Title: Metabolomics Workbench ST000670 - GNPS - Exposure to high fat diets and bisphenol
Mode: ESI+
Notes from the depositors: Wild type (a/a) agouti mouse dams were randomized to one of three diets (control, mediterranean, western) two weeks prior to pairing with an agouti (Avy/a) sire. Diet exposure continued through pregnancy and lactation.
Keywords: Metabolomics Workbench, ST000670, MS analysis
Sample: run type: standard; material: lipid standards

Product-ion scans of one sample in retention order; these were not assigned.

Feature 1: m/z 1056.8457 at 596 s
[221.0845, 23],[281.0513, 28],[299.0625, 32],[355.0709, 100],[356.0714, 67],
[357.0690, 51],[429.0886, 46],[430.0900, 40],[431.0879, 32],[503.1071, 30],
[504.1079, 34],[505.1058, 31],[1040.2684, 34],[1055.2936, 17]

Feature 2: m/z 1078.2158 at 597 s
[1060.2582, 76],[1075.2207, 100],[1078.2241, 76]

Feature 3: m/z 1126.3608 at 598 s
[88.0767, 2],[88.1133, 21],[89.1168, 2],[1082.3253, 8],[1105.3079, 3],
[1124.3688, 53],[1126.3694, 100]

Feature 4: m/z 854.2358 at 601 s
[548.7698, 5],[549.7789, 50],[550.7817, 7],[612.8828, 2],[613.8906, 24],
[614.8937, 2],[750.5553, 10],[854.2379, 100]

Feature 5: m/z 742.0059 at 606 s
[363.1692, 2],[419.2294, 1],[475.3008, 2],[492.3196, 1],[492.4028, 7],
[576.0038, 1],[576.8412, 1],[577.8494, 28],[659.9285, 11],[725.5223, 1],
[742.0059, 100]

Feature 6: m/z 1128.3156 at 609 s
[221.0841, 8],[281.0510, 9],[295.1031, 7],[299.0619, 7],[341.0179, 5],
[355.0693, 25],[369.1221, 5],[415.0366, 4],[429.0872, 29],[503.1063, 17],
[577.1249, 7],[1111.2863, 17],[1124.6882, 4],[1128.3076, 100]

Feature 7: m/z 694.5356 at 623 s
[492.4044, 4],[579.5323, 100],[694.5347, 18]

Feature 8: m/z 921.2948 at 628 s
[613.8899, 3],[614.8945, 11],[615.8979, 19],[616.9008, 17],[918.3576, 1],
[921.3000, 100]

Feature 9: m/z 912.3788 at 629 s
[606.8447, 7],[607.8527, 86],[608.8596, 100],[609.8657, 89],[610.8710, 65],
[611.8779, 45],[612.8842, 27],[613.8873, 11]

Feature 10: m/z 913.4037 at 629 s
[607.8522, 14],[608.8591, 87],[609.8654, 100],[610.8715, 82],[611.8780, 53],
[612.8836, 32],[613.8891, 12]

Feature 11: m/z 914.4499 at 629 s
[608.8587, 15],[609.8649, 93],[610.8717, 100],[611.8774, 79],[612.8842, 47],
[613.8899, 18]

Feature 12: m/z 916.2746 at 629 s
[610.8713, 18],[611.8757, 100],[612.8821, 89],[613.8888, 48],[614.8940, 7],
[913.3946, 4]

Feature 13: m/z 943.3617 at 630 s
[922.2953, 11],[938.2692, 42],[943.3613, 100]

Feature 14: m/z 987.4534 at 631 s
[88.1133, 28],[946.3777, 100]

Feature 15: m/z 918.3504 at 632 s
[612.8835, 26],[613.8881, 99],[614.8963, 28],[615.5101, 3],[615.8928, 4],
[915.4024, 3],[918.3444, 100]

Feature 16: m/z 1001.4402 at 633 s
[102.1285, 4],[612.8852, 15],[613.8903, 100],[614.8945, 15],[918.2763, 8],
[918.3483, 9],[919.2791, 12],[1001.4337, 54]

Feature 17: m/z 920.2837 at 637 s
[613.8894, 8],[614.8925, 21],[615.8958, 26],[616.8970, 1],[903.3458, 2],
[920.2866, 100]

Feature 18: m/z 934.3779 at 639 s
[612.8862, 2],[613.8910, 21],[614.8927, 2],[628.9127, 4],[629.9193, 45],
[630.9216, 4],[917.7609, 2],[934.3791, 100]

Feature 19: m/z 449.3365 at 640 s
[59.0627, 100],[59.0912, 5],[102.1286, 12],[283.0239, 5],[372.0983, 4]

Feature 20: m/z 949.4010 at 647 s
[611.8776, 1],[612.8824, 16],[613.8897, 9],[614.8941, 1],[643.9341, 3],
[644.9400, 32],[645.9459, 17],[646.9515, 2],[949.3998, 100]

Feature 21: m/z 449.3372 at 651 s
[59.0624, 100],[102.1284, 3],[348.3278, 3],[362.9687, 4],[368.3410, 4],
[369.2947, 4],[431.3138, 4]

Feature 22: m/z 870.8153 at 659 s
[579.5344, 13],[580.5364, 31],[581.5406, 73],[582.5438, 100],[583.5470, 61]

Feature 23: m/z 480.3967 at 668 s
[88.1132, 100],[89.1163, 39],[414.2720, 4],[445.3705, 4],[480.3927, 76]

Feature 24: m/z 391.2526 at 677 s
[149.0235, 100],[167.0336, 12],[279.1584, 6]

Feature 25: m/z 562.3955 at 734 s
[88.1127, 23],[133.0854, 1],[399.2708, 1],[465.3759, 9],[482.4030, 13],
[562.4014, 100]

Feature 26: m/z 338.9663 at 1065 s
[102.1278, 15],[177.0049, 15],[195.0175, 35],[198.9892, 9],[237.0286, 15],
[237.0628, 12],[256.9629, 16],[274.9759, 37],[278.9041, 9],[278.9573, 9],
[292.9852, 100],[296.9563, 8],[335.0330, 9],[338.9669, 75]
